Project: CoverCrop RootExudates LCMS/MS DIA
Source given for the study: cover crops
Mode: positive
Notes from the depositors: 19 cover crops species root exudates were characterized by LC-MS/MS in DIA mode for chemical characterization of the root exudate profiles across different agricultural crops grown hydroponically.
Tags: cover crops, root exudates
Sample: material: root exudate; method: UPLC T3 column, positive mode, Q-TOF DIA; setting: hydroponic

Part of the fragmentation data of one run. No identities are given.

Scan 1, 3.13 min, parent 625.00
"Product m/z","height"
"84.9602","34"
"130.1592","33"
"261.1318","62"
"279.0943","34"
"305.1574","999"
"306.1611","117"
"319.1374","238"
"393.2476","193"
"394.2506","33"
"612.2935","30"

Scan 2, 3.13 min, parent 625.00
"Product m/z","height"
"84.9601","31"
"261.1316","53"
"305.1576","999"
"306.1611","123"
"319.1370","199"
"393.2475","204"
"394.2510","33"

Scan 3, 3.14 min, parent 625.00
"Product m/z","height"
"261.1312","31"
"305.1577","999"
"305.3345","31"
"306.1615","125"
"319.1367","121"
"393.2478","204"
"394.2506","39"

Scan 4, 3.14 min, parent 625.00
"Product m/z","height"
"305.1576","999"
"305.3345","36"
"306.1613","137"
"319.1367","54"
"393.2477","192"
"394.2502","39"

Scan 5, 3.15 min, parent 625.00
"Product m/z","height"
"305.1578","999"
"305.3346","38"
"306.1614","135"
"393.2474","198"
"394.2503","37"

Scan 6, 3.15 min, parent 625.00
"Product m/z","height"
"138.0659","30"
"305.1578","999"
"305.3344","39"
"306.1613","136"
"393.2477","213"
"394.2509","41"

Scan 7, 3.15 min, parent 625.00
"Product m/z","height"
"138.0664","43"
"305.1577","999"
"305.3344","36"
"306.1613","133"
"393.2474","245"
"394.2504","48"

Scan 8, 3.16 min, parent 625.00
"Product m/z","height"
"84.9597","35"
"138.0665","58"
"186.0431","31"
"195.0884","30"
"279.0935","30"
"305.1575","999"
"306.1613","126"
"393.2476","389"
"394.2505","71"

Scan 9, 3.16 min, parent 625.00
"Product m/z","height"
"84.9604","59"
"91.0543","32"
"120.0814","33"
"138.0670","81"
"158.0486","39"
"186.0438","82"
"195.0884","42"
"201.0477","60"
"279.0945","59"
"293.1004","67"
"305.1577","999"
"306.1618","127"
"393.2479","882"
"394.2508","172"
"451.2167","39"

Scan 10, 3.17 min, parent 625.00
"Product m/z","height"
"84.9601","63"
"114.0927","33"
"120.0812","30"
"138.0669","33"
"158.0483","40"
"186.0430","76"
"201.0484","53"
"279.0949","56"
"293.1001","68"
"305.1578","398"
"306.1624","51"
"393.2476","999"
"394.2507","197"

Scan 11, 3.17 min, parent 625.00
"Product m/z","height"
"84.9603","58"
"158.0481","31"
"186.0428","49"
"201.0475","40"
"227.1761","33"
"279.0935","40"
"293.1013","55"
"305.1574","143"
"393.2477","999"
"394.2506","195"

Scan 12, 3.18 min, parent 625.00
"Product m/z","height"
"84.9600","126"
"91.0545","75"
"112.1130","44"
"114.0919","41"
"120.0809","54"
"127.0741","31"
"185.0422","31"
"201.0477","100"
"212.1072","77"
"213.1151","115"
"227.1773","44"
"228.1396","78"
"279.0934","105"
"293.1009","53"
"305.1586","36"
"307.0794","43"
"358.2711","32"
"380.2155","33"
"389.1789","51"
"392.2155","33"
"393.2476","999"
"394.2503","181"
"396.2035","32"
"451.2153","51"
"495.2435","33"

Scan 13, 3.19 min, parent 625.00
"Product m/z","height"
"70.0660","35"
"77.0391","43"
"84.9598","201"
"91.0546","132"
"97.9696","47"
"107.0502","35"
"112.1125","75"
"114.0921","55"
"115.0541","40"
"120.0816","96"
"121.0865","42"
"127.0744","47"
"139.0750","35"
"140.0697","38"
"177.0555","36"
"185.0432","51"
"201.0463","153"
"212.1069","106"
"213.1139","148"
"213.1281","32"
"225.0782","35"
"228.1403","140"
"229.1418","35"
"279.0939","176"
"293.1020","77"
"305.1559","45"
"307.0790","65"
"309.0672","40"
"358.2708","37"
"380.2173","74"
"389.1797","70"
"392.2183","64"
"393.2476","999"
"394.2503","179"
"451.2158","84"
"495.2415","42"

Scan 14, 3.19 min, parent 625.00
"Product m/z","height"
"70.0655","58"
"77.0390","85"
"84.9603","362"
"91.0547","252"
"97.9702","64"
"107.0498","58"
"112.0393","66"
"112.1124","145"
"114.0922","76"
"115.0555","103"
"120.0803","125"
"121.0898","63"
"127.0725","57"
"130.0523","75"
"136.0783","69"
"139.0741","59"
"167.0637","92"
"177.0567","71"
"185.0428","101"
"201.0467","249"
"212.1077","169"
"213.1167","220"
"228.1386","167"
"275.1492","63"
"279.0933","275"
"280.0994","57"
"293.1007","118"
"307.0807","133"
"380.2153","120"
"389.1787","128"
"392.2151","117"
"393.2476","999"
"394.2515","160"
"451.2191","151"
"495.2415","84"
"612.2678","65"

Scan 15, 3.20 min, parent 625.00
"Product m/z","height"
"70.0652","87"
"77.0386","131"
"84.9596","480"
"91.0549","405"
"97.9691","85"
"100.1129","99"
"105.0696","78"
"112.0402","110"
"112.1128","219"
"114.0916","80"
"115.0560","117"
"120.0816","221"
"127.0764","77"
"140.0512","78"
"140.0687","80"
"167.0617","202"
"177.0567","138"
"185.0429","160"
"201.0473","362"
"204.1405","86"
"212.1078","117"
"213.1159","225"
"228.1383","180"
"269.1358","82"
"275.1470","93"
"279.0940","375"
"293.1010","166"
"307.0786","203"
"309.0653","110"
"380.2158","157"
"389.1777","225"
"392.2150","172"
"393.2467","999"
"394.2502","161"
"451.2154","143"
"495.2430","112"

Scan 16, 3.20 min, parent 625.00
"Product m/z","height"
"70.0658","111"
"77.0393","152"
"79.0546","113"
"84.9600","644"
"86.0974","116"
"91.0545","506"
"97.9689","117"
"100.1124","116"
"112.1125","384"
"114.0923","115"
"115.0548","156"
"120.0811","206"
"127.0722","131"
"140.0514","115"
"140.0688","114"
"167.0626","399"
"177.0572","126"
"185.0426","180"
"201.0468","382"
"213.1158","120"
"228.1404","132"
"275.1473","139"
"279.0940","490"
"293.1007","243"
"301.0777","112"
"307.0789","259"
"309.0652","181"
"379.0990","133"
"380.2164","213"
"389.1794","299"
"392.2164","235"
"393.2463","999"
"394.2509","167"
"425.1458","114"
"451.2173","198"
"495.2432","149"

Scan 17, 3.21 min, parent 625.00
"Product m/z","height"
"77.0386","166"
"84.9599","726"
"91.0546","615"
"97.9699","160"
"100.1122","122"
"105.0705","126"
"107.0512","133"
"112.1125","427"
"114.0921","125"
"115.0548","177"
"120.0816","242"
"127.0731","163"
"130.0508","114"
"135.0806","117"
"138.0910","142"
"140.0471","150"
"167.0616","579"
"169.0764","169"
"177.0553","160"
"185.0421","234"
"201.0474","528"
"243.1512","116"
"275.1460","141"
"279.0941","625"
"293.1006","259"
"307.0800","282"
"309.0645","167"
"379.1008","200"
"380.2172","281"
"389.1793","354"
"392.2156","317"
"393.2478","999"
"394.2517","160"
"425.1402","141"
"451.2144","224"
"495.2415","179"

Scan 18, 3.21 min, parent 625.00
"Product m/z","height"
"77.0388","187"
"84.9601","658"
"86.0975","125"
"91.0550","543"
"100.1131","146"
"112.0415","123"
"112.1125","414"
"115.0546","161"
"120.0810","214"
"123.0817","116"
"127.0742","158"
"136.0760","141"
"140.0492","165"
"140.0698","127"
"167.0617","719"
"169.0771","158"
"177.0543","155"
"185.0432","197"
"201.0475","456"
"204.1402","126"
"207.0650","107"
"275.1466","132"
"279.0940","559"
"293.1003","208"
"307.0807","248"
"309.0650","220"
"379.1003","214"
"380.2176","302"
"389.1791","431"
"392.2172","259"
"393.2472","999"
"394.2508","154"
"451.2173","222"
"470.3710","107"
"495.2413","230"
"509.2211","108"

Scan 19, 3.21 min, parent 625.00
"Product m/z","height"
"77.0390","152"
"84.9599","588"
"91.0550","535"
"97.9705","120"
"100.1121","114"
"107.0490","106"
"112.0404","103"
"112.1129","369"
"114.0920","118"
"115.0547","157"
"120.0816","190"
"127.0744","183"
"140.0479","219"
"167.0613","763"
"169.0762","149"
"177.0567","202"
"183.0930","119"
"185.0433","157"
"185.0724","110"
"201.0471","463"
"269.1370","102"
"275.1471","149"
"279.0950","494"
"293.1017","247"
"307.0810","234"
"309.0665","181"
"358.2703","128"
"379.1002","132"
"380.2170","406"
"389.1794","452"
"392.2178","302"
"393.2473","999"
"394.2498","162"
"451.2162","248"
"470.3721","131"
"495.2420","163"

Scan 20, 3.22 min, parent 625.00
"Product m/z","height"
"77.0387","170"
"84.9600","769"
"86.0965","143"
"91.0548","589"
"112.1126","314"
"114.0932","145"
"115.0543","187"
"120.0809","173"
"127.0739","180"
"128.0679","125"
"140.0496","316"
"145.0286","132"
"167.0612","999"
"168.0648","208"
"169.0762","260"
"177.0553","213"
"185.0439","219"
"201.0473","442"
"269.1358","142"
"279.0941","454"
"293.1007","288"
"307.0792","225"
"308.1935","134"
"309.0654","184"
"380.2172","594"
"389.1791","529"
"392.2172","347"
"393.2470","978"
"394.2499","180"
"451.2156","192"
"470.3715","205"
"492.3545","135"
"495.2440","223"
"504.1156","159"
"509.2243","147"
"522.3277","133"

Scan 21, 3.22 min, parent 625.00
"Product m/z","height"
"77.0389","166"
"84.9601","525"
"86.0972","123"
"91.0542","424"
"112.1130","181"
"114.0927","110"
"115.0545","128"
"120.0809","146"
"127.0746","131"
"140.0494","262"
"167.0614","991"
"168.0639","115"
"169.0757","221"
"177.0556","219"
"185.0431","169"
"201.0473","369"
"204.1380","96"
"269.1371","128"
"279.0943","448"
"293.1019","175"
"299.1482","99"
"307.0790","236"
"308.1934","109"
"309.0664","147"
"380.2167","595"
"381.2219","123"
"389.1787","443"
"392.2172","286"
"393.2472","999"
"394.2484","176"
"451.2162","149"
"470.3708","182"
"492.3541","129"
"495.2420","174"
"504.1144","168"
"509.2242","96"

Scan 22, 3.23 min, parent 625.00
"Product m/z","height"
"77.0388","95"
"84.9601","411"
"91.0544","369"
"97.9696","93"
"112.0401","101"
"112.1127","142"
"115.0550","123"
"120.0825","134"
"140.0501","293"
"145.0285","144"
"156.0790","88"
"167.0609","999"
"168.0645","138"
"169.0762","165"
"177.0554","354"
"185.0431","164"
"185.0722","89"
"201.0473","290"
"275.1475","110"
"279.0936","320"
"293.0998","135"
"307.0792","194"
"307.1756","102"
"309.0637","102"
"363.1635","110"
"380.2156","553"
"389.1789","348"
"392.2160","306"
"393.2461","816"
"394.2511","152"
"451.2192","150"
"470.3705","172"
"492.3548","95"
"495.2416","137"
"504.1136","109"
"522.3270","101"

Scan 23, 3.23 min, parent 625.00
"Product m/z","height"
"84.9600","343"
"91.0544","302"
"112.0401","108"
"112.1124","84"
"115.0546","102"
"120.0818","86"
"127.0739","91"
"128.0692","75"
"136.0772","78"
"140.0506","306"
"145.0286","142"
"167.0611","999"
"168.0651","117"
"169.0769","174"
"177.0552","362"
"185.0434","162"
"201.0477","270"
"204.1393","83"
"243.1491","81"
"269.1380","102"
"275.1477","100"
"279.0939","259"
"293.1002","121"
"307.0801","216"
"307.1771","103"
"309.0656","110"
"363.1621","70"
"380.2157","380"
"389.1791","274"
"392.2152","314"
"393.2462","726"
"394.2491","132"
"451.2161","88"
"470.3712","123"
"492.3546","69"
"495.2435","99"

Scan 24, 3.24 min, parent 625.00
"Product m/z","height"
"77.0396","72"
"84.9600","302"
"91.0546","274"
"112.0391","96"
"112.1128","75"
"115.0547","90"
"120.0818","88"
"140.0506","319"
"145.0297","153"
"167.0608","999"
"168.0650","119"
"169.0764","187"
"177.0553","363"
"185.0424","189"
"190.1232","66"
"201.0468","185"
"204.1388","90"
"239.1768","74"
"243.1490","68"
"269.1372","96"
"275.1465","106"
"279.0935","245"
"293.1004","123"
"307.0800","257"
"307.1776","106"
"309.0647","111"
"363.1623","72"
"380.2160","251"
"389.1798","272"
"392.2163","347"
"393.2467","625"
"394.2484","139"
"451.2129","72"
"470.3719","115"
"495.2418","98"
"522.3292","69"

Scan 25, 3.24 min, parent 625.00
"Product m/z","height"
"84.9599","318"
"91.0546","321"
"112.0396","170"
"112.1125","85"
"114.0919","82"
"115.0553","122"
"140.0497","300"
"145.0284","147"
"167.0609","999"
"168.0648","136"
"169.0763","202"
"177.0551","328"
"185.0430","291"
"185.0729","77"
"190.1225","104"
"201.0084","92"
"201.0472","254"
"204.1395","107"
"239.1763","86"
"243.1487","74"
"269.1364","73"
"275.1479","87"
"279.0946","288"
"293.0998","178"
"307.0796","419"
"307.1773","91"
"309.0652","182"
"363.1649","94"
"380.2158","235"
"389.1789","311"
"392.2156","357"
"393.2473","791"
"394.2503","130"
"451.2146","87"
"470.3723","104"
"495.2423","125"

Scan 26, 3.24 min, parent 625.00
"Product m/z","height"
"84.9601","359"
"91.0544","457"
"112.0397","220"
"112.1125","109"
"115.0543","108"
"120.0808","102"
"140.0495","285"
"145.0287","126"
"167.0610","953"
"168.0649","131"
"169.0767","193"
"177.0556","276"
"185.0426","399"
"190.1218","150"
"200.1083","110"
"201.0079","116"
"201.0471","220"
"239.1765","94"
"243.1502","103"
"266.1849","103"
"269.1368","88"
"275.1468","103"
"279.0943","266"
"293.0995","276"
"307.0797","506"
"309.0658","282"
"363.1632","117"
"380.2164","288"
"389.1776","383"
"392.2158","391"
"393.2468","999"
"394.2499","154"
"410.2264","88"
"451.2175","92"
"470.3699","113"
"495.2406","140"

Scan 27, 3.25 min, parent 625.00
"Product m/z","height"
"84.9598","337"
"91.0543","484"
"112.0399","202"
"112.1119","88"
"114.0934","78"
"115.0526","79"
"120.0816","82"
"140.0495","197"
"145.0351","83"
"157.0896","106"
"167.0616","758"
"169.0762","200"
"177.0542","109"
"185.0427","374"
"190.1229","172"
"200.1071","112"
"201.0057","94"
"201.0474","258"
"243.1499","105"
"266.1818","80"
"269.1369","82"
"275.1464","83"
"279.0941","290"
"293.1006","306"
"307.0793","466"
"309.0652","302"
"363.1635","107"
"380.2165","366"
"389.1781","466"
"392.2162","354"
"393.2470","999"
"394.2513","196"
"410.2274","99"
"470.3703","91"
"495.2400","148"
"509.2209","89"

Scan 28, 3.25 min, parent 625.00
"Product m/z","height"
"84.9600","307"
"86.0973","66"
"91.0548","424"
"97.9698","72"
"112.0394","128"
"112.1121","91"
"115.0543","105"
"120.0824","82"
"140.0493","113"
"157.0903","79"
"162.0385","65"
"167.0612","384"
"169.0773","149"
"177.0559","92"
"185.0436","264"
"190.1234","133"
"200.1083","109"
"201.0094","93"
"201.0472","236"
"243.1503","95"
"266.1839","85"
"279.0943","235"
"293.1006","270"
"307.0800","284"
"309.0651","254"
"363.1655","111"
"380.2159","374"
"389.1795","444"
"390.1824","75"
"392.2161","315"
"393.2476","999"
"394.2506","191"
"409.1118","71"
"470.3712","69"
"495.2401","128"
"509.2228","89"

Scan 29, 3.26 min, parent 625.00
"Product m/z","height"
"84.9600","301"
"86.0972","70"
"91.0546","323"
"112.0401","92"
"112.1124","79"
"114.0931","64"
"115.0557","94"
"120.0814","73"
"128.0362","76"
"128.0641","75"
"157.0897","93"
"162.0383","84"
"167.0615","248"
"169.0775","150"
"184.0754","101"
"185.0426","125"
"190.1241","133"
"200.1087","106"
"201.0467","200"
"243.1506","97"
"269.1373","65"
"279.0945","254"
"293.1009","223"
"307.0807","179"
"309.0670","165"
"317.1225","98"
"363.1639","104"
"380.2161","353"
"389.1791","410"
"390.1832","66"
"392.2168","288"
"393.2466","999"
"394.2504","179"
"409.1120","81"
"495.2401","108"
"509.2214","77"

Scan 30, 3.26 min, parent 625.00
"Product m/z","height"
"84.9600","278"
"86.0971","81"
"91.0544","262"
"104.1072","78"
"112.1126","74"
"115.0553","85"
"120.0821","66"
"128.0361","71"
"149.0235","62"
"157.0886","63"
"162.0382","92"
"167.0627","135"
"169.0769","146"
"184.0744","92"
"185.0426","70"
"190.1242","91"
"200.1088","104"
"201.0477","185"
"243.1495","104"
"266.1841","77"
"275.1471","61"
"279.0941","233"
"293.1007","139"
"307.0792","90"
"309.0679","108"
"317.1229","87"
"363.1642","127"
"380.2164","273"
"389.1789","383"
"392.2144","248"
"393.2470","999"
"394.2515","164"
"409.1133","70"
"470.3734","69"
"495.2431","116"
"509.2214","72"

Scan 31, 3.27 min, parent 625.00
"Product m/z","height"
"77.0388","57"
"84.9597","234"
"86.0969","84"
"91.0545","192"
"112.1124","71"
"115.0560","97"
"117.0572","71"
"120.0814","59"
"127.0738","59"
"149.0242","77"
"162.0371","122"
"167.0613","105"
"169.0771","155"
"184.0738","65"
"200.1070","57"
"201.0471","181"
"204.9822","100"
"243.1504","108"
"266.1841","108"
"267.1223","60"
"279.0936","198"
"293.0997","94"
"309.0676","61"
"317.1200","83"
"363.1631","113"
"380.2156","235"
"382.1894","71"
"389.1791","375"
"390.1811","63"
"392.2156","196"
"393.2472","999"
"394.2496","166"
"409.1139","76"
"470.3722","87"
"495.2427","130"
"509.2235","79"

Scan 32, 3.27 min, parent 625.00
"Product m/z","height"
"84.9600","236"
"86.0973","88"
"91.0543","160"
"112.1141","60"
"114.0929","69"
"115.0546","110"
"117.0574","62"
"128.0361","65"
"149.0239","96"
"162.0375","177"
"167.0605","53"
"169.0771","190"
"174.0579","55"
"184.0736","53"
"201.0476","177"
"204.9817","137"
"236.9976","58"
"243.1508","108"
"265.9524","54"
"266.1835","100"
"279.0931","187"
"293.0992","69"
"317.1213","76"
"357.0197","67"
"363.1649","110"
"380.2162","178"
"382.1894","61"
"385.9738","63"
"389.1790","340"
"392.2162","156"
"393.2473","999"
"394.2515","160"
"409.1125","87"
"470.3708","70"
"495.2435","122"
"509.2237","81"

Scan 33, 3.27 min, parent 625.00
"Product m/z","height"
"77.0391","46"
"84.9601","175"
"91.0543","108"
"112.1125","56"
"115.0546","107"
"117.0593","92"
"128.0343","46"
"128.0504","50"
"149.0228","78"
"162.0383","154"
"166.0865","46"
"167.0629","52"
"169.0769","216"
"201.0473","120"
"204.9809","158"
"208.1338","49"
"236.9975","62"
"243.1491","108"
"265.9511","47"
"266.1843","78"
"279.0932","149"
"285.0966","48"
"357.0186","80"
"363.1644","121"
"366.2367","47"
"380.2155","128"
"382.1830","50"
"385.9722","85"
"389.1787","300"
"392.2179","76"
"393.2474","999"
"394.2507","181"
"409.1119","75"
"470.3702","47"
"495.2428","102"
"509.2206","65"

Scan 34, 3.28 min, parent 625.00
"Product m/z","height"
"84.9602","133"
"91.0546","80"
"112.1134","41"
"115.0545","63"
"117.0581","67"
"120.0816","34"
"128.0347","38"
"149.0228","60"
"162.0378","92"
"169.0774","172"
"201.0472","125"
"204.9813","108"
"208.1345","38"
"210.1508","31"
"236.9958","35"
"243.1503","87"
"251.0927","50"
"265.9510","35"
"266.1857","49"
"267.1220","33"
"279.0947","132"
"357.0195","74"
"363.1648","89"
"366.2354","37"
"380.2153","56"
"382.1878","63"
"385.9731","77"
"389.1780","166"
"392.2152","40"
"393.2475","999"
"394.2502","206"
"409.1105","43"
"425.2024","40"
"495.2424","65"
"509.2226","41"

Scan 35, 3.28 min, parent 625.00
"Product m/z","height"
"84.9598","92"
"91.0550","52"
"115.0549","42"
"117.0597","52"
"149.0240","49"
"162.0379","45"
"169.0767","94"
"201.0473","67"
"204.9812","77"
"210.1499","30"
"243.1500","53"
"279.0934","81"
"357.0197","54"
"363.1640","58"
"382.1874","52"
"385.9728","49"
"389.1792","104"
"393.2477","999"
"394.2501","197"
"425.2023","32"
"495.2441","45"
"509.2220","30"

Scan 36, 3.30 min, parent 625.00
"Product m/z","height"
"84.9601","78"
"91.0542","47"
"117.0584","61"
"128.0358","52"
"149.0232","48"
"169.0771","40"
"201.0465","56"
"204.9818","71"
"243.1499","50"
"251.0949","36"
"279.0946","66"
"349.1821","40"
"357.0199","57"
"363.1636","114"
"382.1862","31"
"385.9728","52"
"389.1789","137"
"393.2479","999"
"394.2505","194"
"409.1125","39"
"495.2434","55"
"509.2234","31"

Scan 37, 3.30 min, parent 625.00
"Product m/z","height"
"84.9599","132"
"91.0547","73"
"112.1124","37"
"115.0546","42"
"117.0576","79"
"128.0365","76"
"149.0242","78"
"162.0393","44"
"166.0863","39"
"172.1130","43"
"174.0561","42"
"175.1203","34"
"201.0474","101"
"204.9814","114"
"236.9983","39"
"243.1496","79"
"251.0938","34"
"265.9535","48"
"279.0935","113"
"305.1593","37"
"348.1660","42"
"349.1819","89"
"357.0202","81"
"363.1631","202"
"377.1445","34"
"382.1855","39"
"385.9720","78"
"389.1789","246"
"390.1828","40"
"392.2154","35"
"393.2476","999"
"394.2505","183"
"409.1115","61"
"495.1501","69"
"495.2417","97"
"509.2236","42"

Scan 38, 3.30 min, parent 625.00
"Product m/z","height"
"55.0550","114"
"58.0657","105"
"70.0658","190"
"77.0393","176"
"79.0552","94"
"83.0867","101"
"84.9599","661"
"86.0977","104"
"91.0552","219"
"97.9690","83"
"100.1126","79"
"112.1125","89"
"117.0579","207"
"128.0346","130"
"129.0573","95"
"149.0243","135"
"166.0882","76"
"172.1111","81"
"174.0555","83"
"201.0476","171"
"204.9819","228"
"243.1516","143"
"265.9542","101"
"279.0962","236"
"305.1606","74"
"349.1849","228"
"357.0218","112"
"363.1635","407"
"385.9749","156"
"389.1805","358"
"392.2185","75"
"393.2484","999"
"394.2500","193"
"409.1129","126"
"495.1531","212"
"495.2441","150"

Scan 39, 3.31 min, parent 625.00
"Product m/z","height"
"84.9601","464"
"91.0539","215"
"112.1128","138"
"115.0541","130"
"117.0578","359"
"128.0506","123"
"149.0241","310"
"160.0743","115"
"162.0386","163"
"172.1117","190"
"174.0555","186"
"175.1203","148"
"201.0464","314"
"204.9815","460"
"220.9549","119"
"236.9978","145"
"243.1501","342"
"265.9532","185"
"279.0941","443"
"305.1572","164"
"349.1828","766"
"350.1876","126"
"357.0202","333"
"363.1631","999"
"364.1678","129"
"377.1441","144"
"385.9728","332"
"389.1793","683"
"392.2162","171"
"393.2455","982"
"394.2481","177"
"409.1111","292"
"470.3713","182"
"495.1483","432"
"495.2435","302"
"509.2216","131"

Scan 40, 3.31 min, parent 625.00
"Product m/z","height"
"77.0393","133"
"84.9598","409"
"91.0546","200"
"112.1129","136"
"115.0550","124"
"117.0575","314"
"129.0553","113"
"149.0244","301"
"162.0377","177"
"172.1134","184"
"174.0567","170"
"201.0472","388"
"204.9814","458"
"220.9550","116"
"236.9981","148"
"243.1500","333"
"265.9521","174"
"267.1210","142"
"279.0937","448"
"305.1575","160"
"349.1835","952"
"350.1871","170"
"357.0202","337"
"363.1628","999"
"364.1691","142"
"377.1430","128"
"385.9719","326"
"389.1789","474"
"392.2169","122"
"393.2072","130"
"393.2450","369"
"409.1110","280"
"470.3708","251"
"495.1502","307"
"495.2423","291"
"509.2187","162"
